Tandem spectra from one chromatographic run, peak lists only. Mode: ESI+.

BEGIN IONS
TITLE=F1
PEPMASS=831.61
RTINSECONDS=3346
175.1330 77
176.1362 8
184.0733 100
225.0426 19
233.1745 42
239.0940 9
285.0091 17
291.2161 9
299.0611 29
307.2628 33
355.0694 20
359.0282 20
478.3270 8
551.3306 8
551.4978 9
577.5184 8
679.4590 8
795.5444 8
END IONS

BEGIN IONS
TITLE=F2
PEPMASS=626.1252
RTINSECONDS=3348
133.0860 6
149.0233 18
157.1223 32
159.1377 5
173.1172 5
175.1329 73
176.1361 6
227.2004 100
233.1747 31
283.2619 5
285.0109 8
291.2157 8
299.0617 6
355.0691 7
447.2930 6
499.3337 5
513.3513 9
621.4178 5
END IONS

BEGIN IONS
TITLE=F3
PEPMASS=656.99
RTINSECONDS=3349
157.1223 40
159.1378 12
173.1170 6
175.1328 100
176.1364 8
227.2004 38
233.1743 43
234.1784 6
251.1848 6
291.2150 11
307.2615 6
309.2271 8
367.2678 6
425.3105 7
505.3324 6
529.3409 7
563.3776 7
621.4180 7
END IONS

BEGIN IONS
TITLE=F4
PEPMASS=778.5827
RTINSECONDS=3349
175.1329 100
176.1364 11
184.0733 83
225.0426 12
227.2001 20
233.1745 53
255.2315 11
285.0089 17
291.2160 14
299.0613 21
307.2626 19
355.0692 11
357.0696 11
359.0277 14
563.3760 12
621.4178 11
679.4590 13
737.5013 13
END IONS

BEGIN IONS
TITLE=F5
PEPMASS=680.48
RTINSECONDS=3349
173.1324 32
174.1359 6
175.1328 11
177.1637 20
189.1635 9
259.2418 25
260.2449 8
357.2420 19
358.2457 6
363.2889 6
439.2036 11
495.2653 52
496.2689 18
551.3283 100
552.3314 40
553.3344 7
607.3904 30
608.3950 14
END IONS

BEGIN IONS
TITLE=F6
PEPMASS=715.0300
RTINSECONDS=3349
157.1220 7
175.1329 15
184.0734 4
227.2001 12
233.1745 7
236.1490 55
237.1523 9
456.3680 48
457.3714 21
458.3733 6
460.3622 3
474.3786 100
475.3817 51
476.3844 11
488.3914 4
575.5012 5
712.6071 62
END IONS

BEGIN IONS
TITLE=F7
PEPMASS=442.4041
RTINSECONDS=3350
57.0707 16
59.0499 15
67.0550 19
69.0706 55
81.0705 100
83.0861 20
93.0704 31
95.0861 85
97.1016 14
107.0859 40
109.1015 59
119.0857 19
121.1014 38
123.1170 26
133.1012 19
135.1169 28
147.1168 20
149.1325 23
END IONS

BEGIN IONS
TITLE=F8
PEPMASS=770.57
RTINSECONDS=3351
57.0343 5
59.0499 32
86.0970 13
87.0446 5
115.0756 4
117.0912 5
125.0000 5
184.0733 100
185.0768 5
END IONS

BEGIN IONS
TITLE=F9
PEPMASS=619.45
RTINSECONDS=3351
133.0861 11
149.0234 7
157.1223 46
158.1257 4
159.1380 10
163.1477 3
175.1328 100
176.1362 12
227.2001 5
233.1739 41
251.1845 4
291.2158 10
327.0777 5
367.2686 8
383.1399 12
453.2173 4
509.2802 19
617.5845 8
END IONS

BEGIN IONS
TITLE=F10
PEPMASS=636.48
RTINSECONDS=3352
133.0858 8
149.0234 9
157.1223 44
159.1379 10
173.1172 5
175.1328 100
176.1361 11
233.1745 44
234.1781 5
251.1853 7
291.2151 11
309.2270 7
327.0768 6
367.2691 7
383.1419 7
453.2190 7
509.2798 21
565.3429 11
END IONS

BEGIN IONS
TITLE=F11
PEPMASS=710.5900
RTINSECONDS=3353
162.1124 20
175.1328 7
236.1490 69
278.2838 48
279.2872 10
336.3257 7
442.3521 30
443.3556 9
456.3679 39
460.3627 80
461.3661 24
468.3677 23
474.3784 100
486.3784 50
487.3819 16
691.6343 11
692.6371 7
710.5912 85
END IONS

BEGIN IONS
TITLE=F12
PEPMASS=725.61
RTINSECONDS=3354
157.1224 5
162.1123 4
175.1328 12
184.0731 4
233.1749 5
236.1490 48
237.1525 7
456.3676 33
457.3717 11
468.3678 24
469.3703 7
474.3785 100
475.3817 34
476.3844 7
486.3786 38
487.3817 15
488.3906 6
725.6113 58
END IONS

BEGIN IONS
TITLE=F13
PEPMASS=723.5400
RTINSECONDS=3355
162.1120 4
175.1328 10
184.0732 15
233.1741 5
236.1490 41
456.3677 35
457.3710 7
468.3681 24
469.3707 5
474.3784 100
475.3821 22
486.3785 41
487.3820 10
END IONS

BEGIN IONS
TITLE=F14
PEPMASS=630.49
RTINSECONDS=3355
165.0910 85
175.1329 46
221.1535 21
225.1269 26
227.2004 50
233.1750 23
281.1900 23
377.2834 34
392.3067 44
443.2581 26
471.3260 39
499.3217 45
500.3246 18
527.3879 100
528.3917 44
555.3845 34
611.4449 64
612.4486 36
END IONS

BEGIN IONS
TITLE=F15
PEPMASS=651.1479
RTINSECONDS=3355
149.0450 7
157.1223 39
159.1383 8
165.0370 6
167.0545 6
173.1173 7
175.1328 100
176.1360 11
184.0735 9
223.0635 39
224.0632 7
225.0423 26
233.1745 44
234.1778 7
291.2159 7
299.0612 12
309.2259 7
481.2497 8
END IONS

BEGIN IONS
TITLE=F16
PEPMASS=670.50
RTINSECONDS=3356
432.3683 5
446.3836 100
447.3867 30
448.3893 4
END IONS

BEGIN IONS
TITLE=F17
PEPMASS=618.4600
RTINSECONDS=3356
133.0856 8
157.1223 44
158.1257 6
159.1378 9
175.1328 100
176.1368 8
233.1743 42
234.1781 6
251.1851 6
255.2309 9
256.2342 5
291.2159 9
309.2269 8
367.2673 7
447.2926 7
505.3334 5
563.3754 6
616.5817 11
END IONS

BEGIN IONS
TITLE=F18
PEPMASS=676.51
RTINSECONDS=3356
157.1223 32
159.1379 9
173.1323 50
175.1329 75
176.1360 11
177.1637 48
184.0734 11
189.1638 20
191.1429 9
227.2007 12
233.1744 36
259.2420 100
283.2628 9
357.2419 50
361.2747 15
537.4871 56
549.3121 8
643.4757 16
END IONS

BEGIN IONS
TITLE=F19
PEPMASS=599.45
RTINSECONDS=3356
133.0860 10
149.0233 11
157.1222 43
159.1379 9
175.1329 100
176.1364 10
184.0730 10
227.2003 6
233.1745 39
278.2833 8
291.2169 9
296.2952 14
309.2780 9
311.2940 54
312.2966 11
485.3205 7
487.3346 7
541.3821 7
END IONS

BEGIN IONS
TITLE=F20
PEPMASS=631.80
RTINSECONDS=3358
151.0754 18
157.1222 27
165.0909 83
175.1329 74
221.1536 18
225.1272 31
233.1744 32
255.2316 100
377.2826 39
392.3073 41
443.2575 24
471.3257 22
499.3210 30
500.3265 20
527.3878 61
528.3916 40
611.4435 38
612.4478 35
END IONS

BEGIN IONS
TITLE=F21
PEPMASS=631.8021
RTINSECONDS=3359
151.0754 14
157.1223 30
165.0910 76
175.1329 72
221.1535 18
225.1273 23
233.1746 30
255.2316 100
256.2349 18
281.1898 14
377.2829 33
392.3071 33
499.3200 17
500.3248 15
527.3875 31
528.3917 32
611.4466 14
612.4493 24
END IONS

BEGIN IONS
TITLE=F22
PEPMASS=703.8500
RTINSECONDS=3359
157.1223 38
168.0783 16
175.1329 100
184.0733 38
227.2003 48
233.1745 48
290.2842 13
297.2573 13
307.2632 13
309.2783 38
389.2508 12
447.2920 17
505.3343 19
563.3770 16
563.5030 85
564.5060 36
621.4182 18
679.4603 21
END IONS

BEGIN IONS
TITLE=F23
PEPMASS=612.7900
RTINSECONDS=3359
133.0860 14
157.1223 47
175.1329 100
184.0733 21
227.2003 72
233.1744 43
239.0946 30
283.2622 14
285.0092 60
286.0096 23
287.0061 19
299.0614 32
355.0696 50
356.0699 31
357.0678 23
499.3327 46
500.3358 20
501.3450 14
END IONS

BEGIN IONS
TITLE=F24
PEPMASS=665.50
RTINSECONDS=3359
157.1223 12
173.1324 32
174.1356 6
175.1327 28
233.1745 13
261.2576 8
357.2422 10
359.0278 7
363.2888 14
383.1402 10
439.2027 43
440.2061 15
495.2654 100
496.2690 45
497.2720 8
551.3283 50
552.3313 28
663.5195 7
END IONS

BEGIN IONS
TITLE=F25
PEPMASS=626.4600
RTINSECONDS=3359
149.0234 27
157.1222 41
159.1379 8
175.1328 86
176.1364 14
184.0729 9
227.2003 100
233.1744 38
277.2155 8
279.1946 9
285.0092 11
299.0617 9
313.2731 10
355.0696 11
499.3323 22
513.3488 33
514.3538 14
621.4166 7
END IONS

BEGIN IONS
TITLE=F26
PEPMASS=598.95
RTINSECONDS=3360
133.0861 8
149.0235 6
157.1223 52
159.1378 9
175.1328 100
176.1361 8
227.2001 7
233.1745 42
251.1856 6
255.2320 8
291.2155 7
309.2263 6
309.2788 9
311.2940 51
312.2975 12
485.3178 9
487.3334 14
505.3358 7
END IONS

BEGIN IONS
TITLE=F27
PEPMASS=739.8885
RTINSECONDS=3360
157.1223 39
162.1124 28
175.1329 100
184.0733 71
185.0771 19
223.0632 17
225.0427 19
233.1743 53
259.2419 21
297.2573 36
299.0614 47
307.2629 18
359.0280 21
361.2734 18
495.2662 18
719.6290 19
720.6345 25
737.5012 19
END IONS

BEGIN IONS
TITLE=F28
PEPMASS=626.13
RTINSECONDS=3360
133.0859 8
149.0233 24
157.1223 46
159.1381 10
175.1329 99
176.1365 8
227.2003 100
233.1745 46
277.2158 9
285.0096 8
291.2166 8
299.0604 10
355.0698 10
359.0268 9
457.2864 9
499.3324 14
513.3486 31
514.3528 14
END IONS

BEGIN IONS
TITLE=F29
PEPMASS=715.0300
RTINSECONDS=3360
157.1224 23
175.1328 50
227.2005 27
233.1747 25
236.1491 63
237.1528 16
456.3681 38
457.3711 19
460.3658 7
461.3661 18
462.3703 14
474.3784 100
475.3815 49
476.3842 11
488.3891 14
536.5396 8
575.5026 15
712.6042 89
END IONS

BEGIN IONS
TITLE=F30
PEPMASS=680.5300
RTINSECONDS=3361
173.1324 20
175.1326 5
177.1637 5
259.2418 7
261.2574 6
357.2417 8
363.2885 7
439.2029 17
440.2063 5
495.2655 100
496.2688 35
497.2709 6
551.3281 58
552.3314 24
553.3354 5
567.3237 8
607.3904 14
608.3941 6
END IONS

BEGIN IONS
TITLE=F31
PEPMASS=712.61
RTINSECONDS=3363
175.1330 9
236.1490 93
237.1523 12
442.3524 42
443.3555 16
456.3681 23
460.3629 100
461.3663 38
462.3680 10
468.3683 32
469.3716 13
474.3782 55
475.3819 18
486.3786 68
487.3821 28
488.3884 9
710.5918 94
712.6044 65
END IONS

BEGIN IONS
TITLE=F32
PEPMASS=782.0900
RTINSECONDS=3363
175.1329 27
184.0733 100
185.0768 4
227.2003 3
233.1745 12
299.0607 3
307.2632 7
447.2923 5
495.2651 9
496.2670 4
505.3334 4
551.3279 5
563.3776 3
679.4601 4
737.5012 3
END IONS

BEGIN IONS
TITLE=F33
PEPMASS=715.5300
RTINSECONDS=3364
157.1223 44
168.0782 14
175.1329 100
184.0734 16
227.2004 91
233.1745 52
236.1489 50
237.1525 20
307.2634 14
456.3671 23
457.3720 32
474.3781 51
475.3814 77
476.3847 19
536.5392 17
575.5031 37
712.6050 18
713.6099 100
END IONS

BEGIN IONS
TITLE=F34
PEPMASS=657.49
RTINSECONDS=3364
157.1223 8
175.1329 18
227.2004 100
228.2037 10
233.1744 8
309.2784 94
310.2817 17
END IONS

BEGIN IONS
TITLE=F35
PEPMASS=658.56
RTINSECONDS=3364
157.1223 7
175.1329 16
227.2004 100
228.2038 16
233.1745 8
309.2784 100
310.2817 22
END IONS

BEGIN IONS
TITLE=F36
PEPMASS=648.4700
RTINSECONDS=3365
227.2005 19
233.1744 97
234.1782 13
251.1851 12
291.2167 24
307.2624 13
309.2272 13
385.2294 14
441.2911 60
442.2948 21
465.3295 14
522.5244 49
523.5266 21
535.3352 24
591.3962 100
592.3984 56
593.4048 15
646.4911 27
END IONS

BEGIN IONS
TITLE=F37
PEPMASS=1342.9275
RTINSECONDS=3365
383.1402 7
439.2029 32
440.2061 8
495.2655 100
496.2685 30
551.3281 31
552.3314 10
607.3907 5
END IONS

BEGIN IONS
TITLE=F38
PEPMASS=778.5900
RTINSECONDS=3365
175.1329 33
184.0734 100
227.1998 6
233.1744 18
291.2161 4
299.0619 6
307.2628 6
439.2029 12
478.3290 4
492.3452 4
495.2657 50
496.2687 16
551.3282 27
552.3329 8
591.5322 4
607.3923 8
685.4338 11
686.4397 8
END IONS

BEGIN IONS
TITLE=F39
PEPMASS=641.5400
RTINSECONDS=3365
157.1220 3
184.0727 9
200.8417 3
203.9388 3
227.2002 100
228.2039 7
272.8080 4
293.7414 4
302.7371 3
309.2786 93
310.2816 20
END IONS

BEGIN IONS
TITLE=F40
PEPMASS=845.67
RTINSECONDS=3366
182.1904 6
255.2316 100
256.2349 17
309.2784 85
310.2817 18
495.2657 5
551.3278 3
685.4379 4
END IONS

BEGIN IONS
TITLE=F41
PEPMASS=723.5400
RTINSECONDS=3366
175.1329 6
184.0734 4
236.1490 16
383.1412 4
439.2029 23
440.2064 6
456.3677 14
468.3682 10
474.3786 37
475.3819 8
486.3786 22
487.3813 5
495.2655 100
496.2688 35
497.2720 5
551.3284 40
552.3315 17
607.3918 8
END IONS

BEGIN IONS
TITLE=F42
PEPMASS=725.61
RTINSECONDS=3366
236.1489 28
439.2032 23
440.2060 8
456.3680 20
457.3714 7
468.3683 13
474.3785 54
475.3820 18
486.3786 29
487.3822 10
488.3911 7
495.2654 100
496.2689 45
497.2723 11
551.3282 35
552.3315 20
607.3907 7
725.6107 31
END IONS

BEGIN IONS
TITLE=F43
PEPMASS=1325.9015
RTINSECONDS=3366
327.0769 4
383.1400 15
384.1433 3
439.2026 54
440.2058 13
495.2653 100
496.2683 31
497.2711 3
551.3279 13
552.3311 5
END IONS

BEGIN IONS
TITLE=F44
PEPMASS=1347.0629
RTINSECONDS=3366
144.1017 3
184.0731 4
383.1397 3
439.2030 14
440.2063 12
441.2091 4
446.3832 100
447.3863 25
495.2652 37
496.2683 38
497.2713 14
551.3279 9
552.3310 11
553.3342 4
684.6123 25
685.4331 15
685.6146 11
686.4375 4
END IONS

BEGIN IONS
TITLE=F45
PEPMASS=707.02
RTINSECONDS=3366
157.1223 16
175.1329 37
184.0734 38
227.2003 9
233.1744 17
278.2839 17
439.2032 21
440.2059 6
495.2655 100
496.2688 34
497.2706 6
551.3286 43
552.3323 19
563.5030 16
564.5071 14
565.5170 18
566.5197 8
607.3904 11
END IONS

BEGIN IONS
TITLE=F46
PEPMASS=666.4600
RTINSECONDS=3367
327.0770 3
383.1400 7
384.1432 7
439.2027 23
440.2062 38
441.2088 7
495.2656 43
496.2687 100
497.2720 25
498.2752 4
551.3278 4
552.3316 18
553.3346 5
END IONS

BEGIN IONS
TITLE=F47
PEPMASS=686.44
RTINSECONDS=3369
446.3835 100
447.3864 37
448.3892 7
684.6132 40
686.4380 25
END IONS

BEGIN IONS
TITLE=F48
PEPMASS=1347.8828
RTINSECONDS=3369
383.1401 4
439.2029 14
440.2063 16
441.2093 7
446.3835 100
447.3866 30
448.3898 4
495.2654 35
496.2686 47
497.2716 25
498.2747 6
551.3282 8
552.3314 13
553.3347 7
684.6128 23
685.4348 43
685.6107 11
686.4379 20
END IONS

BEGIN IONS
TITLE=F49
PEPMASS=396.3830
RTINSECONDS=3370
57.0707 83
59.0499 32
67.0548 23
69.0706 100
71.0862 57
81.0705 50
83.0862 45
85.1017 31
87.0446 22
89.0603 31
95.0861 57
97.1016 35
107.0855 24
109.1015 65
119.0858 64
130.1591 52
135.1173 27
147.1168 45
END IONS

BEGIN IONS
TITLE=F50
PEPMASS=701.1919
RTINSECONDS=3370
157.1222 33
168.0782 14
175.1328 100
227.2003 42
233.1743 44
236.1491 23
290.2838 19
291.2163 13
299.0614 15
309.2781 22
355.0700 13
446.3840 36
447.3877 22
460.3622 18
474.3781 23
475.3824 16
698.6124 24
699.6110 31
END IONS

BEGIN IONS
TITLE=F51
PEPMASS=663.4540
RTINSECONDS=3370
57.0707 15
59.0499 3
327.0772 14
383.1403 46
384.1429 11
439.2030 100
440.2065 32
441.2092 4
495.2655 91
496.2687 35
497.2710 5
END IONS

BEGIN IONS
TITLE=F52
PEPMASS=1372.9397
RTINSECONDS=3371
236.1490 8
383.1402 5
439.2028 27
440.2062 7
460.3627 5
486.3789 4
495.2654 100
496.2684 32
497.2715 4
551.3281 38
552.3312 15
607.3904 8
608.3940 3
710.5908 4
END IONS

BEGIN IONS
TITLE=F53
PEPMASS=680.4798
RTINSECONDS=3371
57.0707 5
383.1403 15
384.1440 3
439.2027 55
440.2062 16
495.2653 100
496.2689 36
497.2721 6
551.3286 9
552.3311 5
END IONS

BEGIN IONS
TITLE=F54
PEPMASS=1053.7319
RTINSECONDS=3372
147.1168 13
149.0233 100
150.0266 8
167.0338 7
383.1403 6
439.2027 21
440.2062 6
495.2653 37
496.2685 13
551.3291 4
647.4220 6
END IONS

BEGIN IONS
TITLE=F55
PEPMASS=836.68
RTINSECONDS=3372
227.2003 7
255.2315 30
256.2349 6
283.2627 33
284.2660 7
311.2939 7
327.0779 3
439.2029 5
495.2654 14
496.2689 4
551.3278 7
607.3908 3
685.4349 100
686.4382 58
687.4413 16
718.3829 3
END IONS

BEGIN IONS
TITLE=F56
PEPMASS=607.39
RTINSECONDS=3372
133.0860 4
157.1222 11
175.1328 21
184.0728 3
233.1739 6
327.0777 6
383.1407 25
384.1427 5
439.2025 74
440.2057 22
495.2653 100
496.2690 33
497.2737 6
551.3323 7
END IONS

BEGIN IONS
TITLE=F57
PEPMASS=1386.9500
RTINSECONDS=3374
184.0732 3
236.1489 4
383.1401 7
439.2027 32
440.2060 10
474.3782 4
495.2654 100
496.2684 35
497.2716 5
551.3280 30
552.3310 12
607.3905 5
END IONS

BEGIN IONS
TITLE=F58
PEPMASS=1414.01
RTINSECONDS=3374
124.9999 7
184.0732 100
185.0766 10
439.2026 14
495.2652 56
496.2685 11
551.3281 23
552.3314 5
607.3906 6
END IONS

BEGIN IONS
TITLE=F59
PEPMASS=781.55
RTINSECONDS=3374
184.0732 17
383.1396 4
439.2028 22
440.2062 7
495.2655 100
496.2686 36
497.2717 5
551.3282 46
552.3315 19
553.3352 3
607.3907 11
608.3947 5
END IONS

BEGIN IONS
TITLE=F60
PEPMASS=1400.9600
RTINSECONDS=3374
124.9998 7
184.0731 100
185.0765 12
186.0773 3
383.1398 5
439.2024 20
440.2058 6
495.2650 55
496.2682 18
551.3277 16
552.3309 5
647.4211 5
END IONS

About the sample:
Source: Theonella swinhoei
Instrument: Q Exactive
Preparation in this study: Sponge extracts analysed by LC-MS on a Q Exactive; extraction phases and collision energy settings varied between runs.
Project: Theonella swinhoei (white chemotype)
